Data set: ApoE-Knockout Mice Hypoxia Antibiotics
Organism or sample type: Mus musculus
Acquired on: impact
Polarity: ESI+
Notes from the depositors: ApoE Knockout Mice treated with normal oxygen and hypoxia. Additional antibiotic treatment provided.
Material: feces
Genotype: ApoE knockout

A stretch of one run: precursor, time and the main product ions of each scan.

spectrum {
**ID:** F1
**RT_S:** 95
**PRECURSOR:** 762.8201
m/z       int
126.0513  27
138.0563  19
161.0938  15
167.0359  23
168.0670  20
178.0496  14
186.0743  21
189.0820  15
196.0611  32
197.0429  38
201.1255  18
204.0856  50
214.0695  24
215.0525  21
229.1166  14
256.0785  16
274.0908  100
275.0948  14
288.1609  13
292.1013  28
293.1033  19
298.0822  16
316.0987  19
316.1498  16
324.1291  18
357.1728  25
366.1355  23
388.1451  19
389.2076  14
417.1990  19
469.1821  15
469.6804  19
534.2708  22
535.2828  17
577.3240  13
709.2344  13
}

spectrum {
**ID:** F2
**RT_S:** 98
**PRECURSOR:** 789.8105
m/z       int
102.0514  6
121.0257  8
126.0554  6
138.0569  23
151.0399  9
167.0337  21
168.0650  8
178.0477  6
179.0355  15
180.0357  6
184.0573  7
186.0754  17
196.0617  11
197.0452  30
198.0468  8
204.0853  23
208.0620  8
214.0735  7
215.0538  16
227.1038  16
256.0802  17
274.0917  100
275.0938  12
290.0854  11
292.1022  20
293.1125  8
294.1072  8
326.1943  7
344.1833  49
345.1784  8
366.1400  20
431.2113  15
432.2075  6
614.2760  7
627.3663  7
631.2884  23
}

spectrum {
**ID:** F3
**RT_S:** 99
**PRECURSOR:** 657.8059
m/z       int
121.0286  45
126.0534  40
138.0543  32
144.0665  20
150.0532  25
167.0320  72
168.0634  17
172.0587  20
178.0495  25
185.0911  29
186.0766  43
187.1396  16
196.0603  21
197.0432  47
197.1287  29
212.1025  27
214.0697  29
215.0535  41
215.1390  100
230.1104  36
232.0832  22
238.0692  16
256.0835  16
274.0913  88
275.0935  24
292.1003  30
307.1080  20
316.1875  27
325.1863  58
343.1985  34
381.2153  20
426.2331  19
444.2426  77
445.2480  28
614.3589  17
640.3560  27
}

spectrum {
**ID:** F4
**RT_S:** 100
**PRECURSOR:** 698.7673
m/z       int
104.0517  6
116.0690  8
121.0276  13
126.0545  17
138.0531  8
144.0648  5
150.0526  5
151.0385  7
167.0330  30
168.0639  5
179.0332  12
182.0433  5
185.0912  10
186.0759  14
196.0611  8
197.0438  27
203.1011  9
204.0863  19
214.0691  13
215.0548  11
219.1319  9
228.1338  9
232.0799  6
247.1112  17
256.0797  12
274.0915  100
275.0939  12
292.1014  28
316.1329  19
334.1408  11
366.1408  8
428.2493  6
446.2581  11
447.2582  5
449.2037  17
495.1823  7
}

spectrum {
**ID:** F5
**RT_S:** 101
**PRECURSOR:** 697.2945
m/z       int
104.0519  8
116.0702  6
121.0277  18
126.0541  12
138.0529  6
144.0659  5
151.0390  7
167.0330  29
168.0638  8
172.0618  5
179.0336  12
182.0445  7
185.0925  10
186.0758  15
196.0602  10
197.0439  24
203.1032  8
204.0856  28
214.0701  9
215.0544  14
219.1328  6
228.1340  7
232.0807  8
247.1109  19
256.0804  12
274.0909  100
275.0948  13
292.1021  30
293.1078  6
316.1320  15
334.1420  8
366.1385  7
428.2479  10
446.2595  10
449.2039  17
495.1769  6
}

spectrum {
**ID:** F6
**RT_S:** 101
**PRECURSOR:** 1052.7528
m/z       int
121.0278  6
126.0544  6
138.0539  9
144.0643  8
151.0356  5
154.0496  4
166.0475  3
167.0336  19
168.0637  9
179.0345  8
186.0755  22
187.0789  3
196.0590  5
197.0467  16
198.0494  3
204.0860  44
205.0961  5
208.0626  4
214.0704  6
215.0549  6
232.0820  7
238.0680  3
256.0798  11
274.0919  100
275.0959  13
292.1018  49
293.1052  7
307.1075  3
324.1359  8
366.1366  12
368.1288  3
495.1822  8
605.3105  4
657.2324  4
658.2516  4
949.3338  3
}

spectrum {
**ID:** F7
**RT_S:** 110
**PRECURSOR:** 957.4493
m/z       int
121.0267  4
126.0545  5
138.0546  5
144.0647  4
154.0503  2
167.0336  14
168.0380  3
168.0657  4
179.0339  6
184.0591  2
186.0761  9
196.0603  4
197.0436  14
198.0492  2
204.0862  24
211.1427  4
214.0700  4
215.0535  5
215.1385  7
232.0795  4
238.0694  2
256.0803  10
274.0919  100
275.0940  14
292.1022  35
293.1046  5
308.1964  3
366.1376  4
495.1831  5
496.1818  2
522.3287  2
650.3853  3
733.4260  2
751.4362  12
752.4376  3
852.4781  3
}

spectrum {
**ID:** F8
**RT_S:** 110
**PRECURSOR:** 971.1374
m/z       int
106.0643  33
107.0664  2
114.0346  2
116.0701  2
126.0524  1
160.0419  15
162.0354  2
164.0493  4
168.0620  2
174.0542  18
175.0567  2
186.0725  3
191.0802  3
192.0476  22
193.0534  3
204.0854  5
205.0853  2
211.0709  4
218.0260  2
230.1149  2
274.0912  9
292.1010  5
305.0985  4
312.0999  4
314.0833  2
333.0882  4
350.1160  29
351.1205  7
352.1123  2
471.1313  2
540.0030  2
622.0280  100
623.0311  13
624.0336  3
677.3353  2
965.5656  2
}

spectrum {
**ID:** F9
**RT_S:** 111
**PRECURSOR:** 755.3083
m/z       int
116.0696  4
121.0280  14
126.0539  7
138.0548  6
151.0387  7
166.0487  5
167.0338  33
168.0647  6
179.0324  10
185.0928  6
186.0755  12
196.0607  6
197.0439  24
198.0494  5
203.1030  5
204.0847  23
214.0713  12
215.0554  19
229.1544  85
230.1564  16
232.0816  7
238.0699  5
256.0811  11
274.0914  100
275.0949  14
292.1010  24
293.1043  6
316.1329  7
360.1947  22
361.1977  8
366.1378  6
377.1434  8
378.1486  5
495.1819  7
562.2879  21
563.2911  5
}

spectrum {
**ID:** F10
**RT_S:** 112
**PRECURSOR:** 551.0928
m/z       int
106.0645  100
107.0676  9
114.0372  11
146.0594  19
160.0426  56
161.0414  6
162.0406  7
173.0709  19
174.0551  15
175.0849  13
191.0811  67
201.0655  36
210.0571  13
213.0650  16
218.0271  6
222.0590  7
238.0526  12
241.0619  8
249.0682  27
250.0715  5
259.0696  27
260.0734  7
267.0779  27
277.0636  27
278.0475  25
287.0845  9
289.0963  7
294.0898  12
295.0753  26
312.0997  71
313.1029  10
324.1342  5
333.0897  88
334.0924  17
338.0855  6
471.1392  6
}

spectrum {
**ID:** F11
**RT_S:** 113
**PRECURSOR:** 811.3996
m/z       int
121.0277  10
126.0544  31
138.0546  14
144.0646  16
151.0397  7
166.0507  5
167.0328  25
168.0377  5
168.0661  14
179.0334  8
182.0442  5
183.1481  10
186.0756  34
197.0446  21
204.0861  51
205.0873  4
211.1451  12
214.0713  10
215.0548  10
215.1383  23
232.0816  7
256.0807  10
274.0914  100
275.0947  12
292.1023  28
308.1960  11
366.1392  6
409.2431  7
495.1822  7
522.3267  5
537.3011  5
638.3528  10
650.3846  7
733.4222  8
751.4339  27
752.4358  9
}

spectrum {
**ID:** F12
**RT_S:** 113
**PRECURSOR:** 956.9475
m/z       int
121.0256  6
126.0542  11
138.0539  6
144.0664  5
151.0366  4
166.0472  4
167.0340  21
168.0676  5
172.0560  4
179.0311  6
182.0428  4
183.1494  4
184.0591  5
186.0753  13
196.0609  6
197.0431  17
204.0856  29
211.1443  7
214.0701  6
215.0557  10
215.1396  9
230.1122  9
232.0797  5
238.0725  5
256.0800  12
274.0916  100
275.0945  15
292.1025  39
293.1071  7
366.1430  5
495.1802  5
650.3819  6
733.4269  6
751.4341  10
752.4337  6
852.4849  4
}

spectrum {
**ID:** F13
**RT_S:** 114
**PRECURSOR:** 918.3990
m/z       int
126.0530  15
138.0533  8
160.0451  8
167.0336  25
168.0628  9
169.0984  9
179.0331  19
184.0591  9
186.0744  27
197.0442  25
204.0858  35
214.0724  15
215.0540  13
230.1140  8
231.0952  10
232.0798  9
256.0784  18
274.0911  100
275.0936  27
279.1414  9
284.1616  9
292.1022  39
293.1031  15
312.1898  9
366.1395  9
448.2311  9
471.1392  8
495.1837  12
527.2838  13
545.2148  9
545.2922  57
546.2925  26
637.3479  11
655.3682  18
888.4682  40
889.4717  18
}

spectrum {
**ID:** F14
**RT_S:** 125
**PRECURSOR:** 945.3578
m/z       int
126.0215  5
136.0730  5
153.0642  4
160.0421  83
161.0415  8
183.1066  4
186.0501  4
188.1474  4
191.0828  17
215.1391  7
229.1555  6
293.2220  4
337.2522  21
338.2492  4
349.1977  5
350.1155  26
351.1148  5
352.1671  5
354.1658  6
462.2663  100
463.2678  30
464.1202  4
464.2700  8
480.2773  45
481.2808  12
482.2617  8
498.2108  4
498.2872  23
499.2833  13
500.2869  7
502.2424  4
515.2802  7
594.2396  5
596.2430  6
643.3500  5
699.3987  5
}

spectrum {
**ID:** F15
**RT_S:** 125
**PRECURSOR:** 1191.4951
m/z       int
319.2421  2
337.2525  10
338.2542  3
460.2501  3
462.2661  100
463.2694  30
464.2664  9
478.2603  8
479.2641  2
480.2773  68
481.2792  23
482.2771  6
496.2729  3
498.2874  61
499.2893  17
500.2899  6
514.2824  4
515.2830  3
516.2965  13
517.2994  5
995.5662  3
996.5708  2
1011.5638 2
1013.5770 13
1014.5824 7
1015.5789 3
1029.5675 3
1030.5782 2
1031.5876 13
1032.5917 9
1033.5885 4
1093.5358 4
1094.5356 4
1111.5430 8
1112.5427 6
1113.5485 3
}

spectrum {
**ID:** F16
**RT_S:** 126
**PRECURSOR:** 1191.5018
m/z       int
126.0212  2
227.1422  2
319.2424  2
337.2532  13
338.2548  3
462.2667  100
463.2693  33
464.2660  7
465.2635  2
478.2614  2
480.2769  76
481.2023  2
481.2797  21
482.2769  8
498.2876  66
499.2901  20
500.2899  6
514.2840  2
516.2974  17
517.3002  7
995.5671  4
996.5747  2
1013.5765 14
1014.5811 7
1015.5782 5
1029.5735 1
1031.5873 10
1032.5895 8
1033.5903 3
1034.5984 2
1093.5309 4
1094.5260 2
1111.5403 9
1112.5521 5
1113.5488 3
1191.4946 2
}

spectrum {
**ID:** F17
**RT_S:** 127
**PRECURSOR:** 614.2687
m/z       int
107.0838  2
126.0215  14
159.1159  2
173.1327  2
185.1317  3
199.1470  3
208.0624  9
209.1326  6
211.1475  2
213.1633  4
227.1427  10
227.1792  5
229.1563  3
241.1951  3
293.2269  2
295.2048  2
295.2385  2
319.2412  16
320.2452  3
337.2516  47
338.2539  15
352.1565  5
354.1691  3
355.2619  2
395.2551  2
462.2658  100
463.2684  36
464.2666  10
465.2654  2
480.2739  18
481.2798  7
482.2830  3
498.2883  7
499.2890  2
502.2565  2
536.2363  3
}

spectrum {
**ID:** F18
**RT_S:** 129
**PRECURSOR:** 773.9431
m/z       int
126.0212  48
127.0226  2
128.0169  2
147.1164  2
159.1165  3
161.1312  7
175.1462  3
189.1273  2
199.1478  3
208.0643  7
209.1316  2
213.1633  3
288.1247  2
300.1265  2
302.1381  2
314.1402  2
319.2396  8
320.2453  4
325.2526  2
337.2518  24
338.2543  7
355.2619  21
356.2660  4
373.2755  3
450.2668  4
451.2687  3
462.2649  54
463.2698  18
464.2680  5
476.2397  2
480.2771  100
481.2809  30
482.2777  8
483.2767  2
498.2841  12
499.2874  4
}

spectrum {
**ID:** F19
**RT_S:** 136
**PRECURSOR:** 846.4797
m/z       int
126.0190  4
147.1192  2
159.1122  3
161.1295  2
199.1488  2
208.0609  2
209.1274  2
211.1121  3
211.1459  2
213.1625  4
227.1425  3
241.1987  2
267.1729  9
268.1796  3
285.1803  4
299.1417  2
302.1476  2
313.1830  2
319.2424  7
320.2494  2
331.1897  8
337.2505  24
338.2540  6
352.1528  3
462.2665  100
463.2677  30
464.2738  10
465.2767  2
478.2593  2
480.2729  33
481.2788  13
482.2791  3
498.2870  7
499.2945  4
500.2916  2
516.2943  5
}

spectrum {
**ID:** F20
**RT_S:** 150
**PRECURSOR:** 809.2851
m/z       int
136.0765  4
205.0971  4
219.1225  5
255.1100  9
271.1192  4
285.1238  4
286.1255  5
287.1362  5
290.1270  5
294.2286  4
299.0984  14
299.1396  100
300.1422  13
301.1144  12
302.1293  6
317.1107  6
327.1316  5
329.1461  4
344.1950  5
346.1727  5
350.1588  4
366.1552  4
411.1547  8
427.1448  7
429.1667  9
455.1950  4
457.1575  4
475.1680  4
491.1705  5
515.2267  4
585.1579  6
587.1802  5
603.1819  6
604.1851  6
633.2497  4
809.2872  51
}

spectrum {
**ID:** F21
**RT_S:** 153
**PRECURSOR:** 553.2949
m/z       int
85.0291   36
91.0532   35
105.0686  31
110.0725  29
119.0854  22
122.0287  35
130.0880  41
131.0856  36
133.0993  49
135.1145  21
144.1012  67
145.1006  31
146.1030  23
147.1196  21
149.1302  23
159.1191  24
161.0981  25
173.0961  30
183.0616  21
184.0742  40
187.1128  23
187.1472  42
188.1202  23
189.1633  55
196.0735  35
201.1637  27
215.1425  25
245.0809  24
274.1122  32
275.1005  30
331.1831  26
333.2059  29
376.2519  26
381.2132  23
551.2944  30
553.2944  100
}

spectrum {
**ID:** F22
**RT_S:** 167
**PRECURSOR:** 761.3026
m/z       int
86.0576   1
86.0924   1
125.0016  1
137.0586  1
184.0727  54
185.0763  4
186.0801  2
211.1273  1
225.1075  1
238.1147  1
241.1342  4
242.1348  1
257.1250  2
259.0966  1
283.1429  2
286.1311  3
287.1382  2
299.1382  100
300.1410  27
301.1444  4
341.1454  2
457.1599  3
458.1547  1
460.1418  1
475.1703  72
476.1721  15
477.1778  3
478.1810  1
583.2485  1
584.2615  1
585.2742  1
741.2766  1
}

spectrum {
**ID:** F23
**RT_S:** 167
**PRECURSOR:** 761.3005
m/z       int
124.9995  2
141.0187  2
168.0642  1
184.0735  99
185.0769  4
186.0758  3
209.1225  2
211.1320  2
213.1050  2
224.1121  2
225.1126  2
227.0944  2
238.1097  2
241.1328  8
242.1367  3
254.2477  2
269.0947  2
271.1439  2
281.1226  3
282.1364  2
283.1417  2
299.1389  100
300.1403  18
301.1451  4
302.1539  2
341.1455  2
417.2986  2
457.1608  8
458.1634  3
465.2190  2
475.1698  72
476.1735  25
477.1691  6
478.1834  2
583.2737  1
759.5657  2
}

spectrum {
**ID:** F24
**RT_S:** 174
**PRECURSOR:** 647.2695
m/z       int
115.0368  6
148.0757  3
164.0942  3
184.0741  3
190.0862  7
191.0779  3
205.0977  6
215.0783  3
216.1035  3
255.1135  8
271.1091  4
271.1397  4
273.1247  3
283.1064  7
286.1284  6
287.1355  4
299.1385  100
300.1421  25
301.1202  13
302.1216  3
313.1595  3
325.1194  3
326.1246  4
327.1337  8
328.1358  4
329.1474  7
331.1277  5
383.1564  4
409.3104  5
413.1686  6
441.1620  9
442.1635  5
443.1793  14
455.2099  3
515.2214  4
647.2671  26
}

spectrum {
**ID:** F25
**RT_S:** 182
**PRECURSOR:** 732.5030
m/z       int
95.0869   1
184.0722  5
264.2692  1
270.2762  2
282.2771  17
283.2823  4
300.2880  24
301.2929  5
318.2990  100
319.3021  21
320.3051  2
}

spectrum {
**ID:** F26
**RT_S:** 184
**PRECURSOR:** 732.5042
m/z       int
184.0724  3
252.2682  1
264.2686  1
265.2525  1
270.2787  1
282.2784  16
283.2812  3
300.2895  24
301.2917  5
318.2996  100
319.3023  21
320.3037  3
}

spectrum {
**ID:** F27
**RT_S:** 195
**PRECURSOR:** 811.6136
m/z       int
86.0970   4
97.0998   4
104.1064  19
105.1121  6
133.1033  3
139.0779  4
146.9841  3
165.0891  6
173.1360  3
183.1015  3
184.0735  91
185.0735  4
206.0526  3
255.1690  3
258.1094  3
261.1553  3
282.2814  10
283.2991  3
311.2543  4
318.2856  3
321.1503  3
350.0805  3
457.2289  4
458.2230  3
476.3163  7
477.3149  6
482.3160  3
492.9062  3
494.3229  100
495.1960  3
495.3235  30
496.3315  4
513.8051  3
516.2962  3
735.3564  3
808.4494  4
}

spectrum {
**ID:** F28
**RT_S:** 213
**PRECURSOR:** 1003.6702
m/z       int
104.1060  29
146.9840  3
184.0732  77
185.0768  3
186.0769  3
198.0854  2
240.0979  3
313.2723  5
459.2499  18
460.2479  3
478.3282  4
479.3290  3
490.3276  2
491.3264  4
496.0678  2
496.1912  2
496.3389  100
496.4370  2
497.3426  29
498.3458  3
506.3576  2
508.3372  37
509.3412  9
510.3559  8
511.3592  2
515.2640  2
518.3188  42
519.3226  17
520.3291  4
521.3252  2
547.3434  2
991.6776  6
992.6655  4
993.6547  3
993.6974  2
1003.6685 12
}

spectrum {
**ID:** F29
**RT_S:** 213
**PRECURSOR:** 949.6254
m/z       int
104.1066  15
105.1086  1
184.0735  45
185.0760  3
258.1138  1
313.2734  1
478.3298  6
479.3295  2
496.3393  100
497.3417  24
498.3429  4
}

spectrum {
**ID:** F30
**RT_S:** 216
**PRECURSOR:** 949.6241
m/z       int
104.1065  19
105.1138  1
184.0731  49
185.0758  2
186.0806  1
258.1109  1
478.3306  7
479.3329  2
496.3384  100
497.3434  33
498.2952  1
498.3449  4
518.3145  3
}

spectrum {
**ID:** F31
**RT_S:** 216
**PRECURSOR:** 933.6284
m/z       int
104.1064  15
105.1098  1
184.0734  36
185.0751  3
258.1096  1
313.2715  1
478.3280  8
479.3335  2
496.3387  100
497.3420  29
498.3463  5
}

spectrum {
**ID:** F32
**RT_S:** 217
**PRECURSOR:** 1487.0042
m/z       int
104.1061  7
184.0731  9
478.3279  3
496.3402  100
497.3428  22
498.3448  4
510.3535  2
599.4380  3
600.4393  1
991.6714  53
992.6754  27
993.6791  8
994.6780  2
1487.0044 1
}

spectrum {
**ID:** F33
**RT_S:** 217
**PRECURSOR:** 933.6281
m/z       int
104.1058  17
184.0730  44
185.0774  3
258.1096  2
313.2715  3
478.3267  7
479.3291  1
496.2528  4
496.3393  100
497.3421  23
498.3442  5
}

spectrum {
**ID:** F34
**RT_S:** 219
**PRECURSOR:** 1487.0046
m/z       int
104.1063  9
184.0728  13
478.3297  4
479.3326  1
496.3403  100
497.3432  29
498.3467  5
510.3546  1
599.4373  3
600.4425  1
991.6710  50
992.6740  23
993.6766  7
994.6812  2
1487.0024 1
}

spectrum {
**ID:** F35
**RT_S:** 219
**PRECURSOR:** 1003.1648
m/z       int
86.0956   2
104.1058  30
105.1091  3
184.0731  39
185.0764  4
258.1120  1
459.2475  20
460.2520  6
461.2488  1
478.3281  5
479.3298  2
482.3624  2
496.2229  1
496.3380  100
497.3429  27
498.3466  7
504.3404  2
506.3599  1
508.3368  5
509.3397  1
510.3536  5
511.3543  1
518.3204  65
519.3229  19
520.3259  3
522.3527  2
523.3562  1
599.4406  2
991.6683  11
992.6729  7
993.6790  4
994.6671  1
}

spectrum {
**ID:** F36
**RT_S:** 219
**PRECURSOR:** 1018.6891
m/z       int
86.0947   1
104.1063  32
105.1102  2
124.9993  1
184.0735  91
185.0770  5
186.0744  1
198.0916  1
258.1101  2
313.2722  1
459.2471  6
460.2511  4
461.2533  1
478.3289  7
479.3354  2
496.3395  100
497.3421  29
498.3463  6
504.3447  4
505.3478  2
510.3536  2
518.3206  10
519.3230  9
520.3287  4
521.3376  1
522.3546  78
523.3578  22
524.3580  5
525.3655  1
536.3715  1
625.4516  1
1014.6564 2
1015.6603 1
1018.6888 12
}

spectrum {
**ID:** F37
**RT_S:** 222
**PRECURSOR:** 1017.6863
m/z       int
104.1059  23
124.9967  1
184.0734  100
185.0759  5
198.0889  1
258.1104  1
459.2460  5
460.2504  3
478.3291  5
479.3301  1
496.3389  75
497.3424  20
498.3461  3
504.3429  3
510.3526  3
518.3203  10
519.3227  4
520.3344  2
522.3544  56
523.3566  16
524.3638  2
599.4344  1
1013.6542 1
1014.6545 2
1015.6577 1
1017.6858 19
}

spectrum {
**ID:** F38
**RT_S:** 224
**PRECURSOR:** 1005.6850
m/z       int
86.0986   3
104.1062  38
105.1083  4
184.0733  87
185.0756  6
258.1087  4
459.2469  6
478.3305  4
479.3281  3
480.3443  2
481.3407  2
482.3580  5
485.2669  3
492.3431  3
493.3503  2
496.3396  100
497.3412  24
498.3459  6
504.3402  4
505.3494  3
509.9260  2
510.3543  78
511.3561  21
512.3621  5
518.3218  11
519.3254  5
520.3295  3
522.3524  16
523.3583  7
524.3669  6
525.3718  2
533.3341  2
991.6721  2
992.6776  2
1003.6970 2
1005.6837 22
}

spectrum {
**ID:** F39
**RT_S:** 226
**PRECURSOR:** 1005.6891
m/z       int
86.0993   3
104.1066  44
184.0729  100
185.0757  9
258.1081  3
313.2683  4
459.2492  5
478.3263  9
480.3490  9
481.3481  8
482.3582  25
483.3608  12
485.2598  4
492.3429  3
496.2351  3
496.3389  70
497.3433  17
498.3459  6
499.2941  2
504.3375  5
505.3444  4
510.3556  66
511.2851  3
511.3571  16
512.3628  4
518.3205  9
519.3275  4
522.3538  38
523.3610  20
524.3571  6
525.3710  3
532.3322  3
544.3330  10
1002.7076 3
1003.7119 8
1005.6868 20
}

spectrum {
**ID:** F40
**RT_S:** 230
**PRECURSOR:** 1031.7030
m/z       int
104.1064  41
113.9317  2
184.0733  68
185.0751  10
198.0888  2
258.1083  3
452.3116  2
459.2478  3
480.3433  2
483.3592  1
485.2668  5
486.1882  2
486.2695  3
492.3439  6
493.3510  2
496.3417  3
503.3312  2
504.3425  11
505.3515  4
508.3708  3
509.3689  2
510.2641  6
510.3543  96
511.3583  31
512.3607  4
518.3187  2
522.3544  100
523.3574  28
524.3610  7
525.3656  2
532.3372  3
544.3380  10
545.3465  4
613.4402  2
625.4575  2
1031.6997 27
}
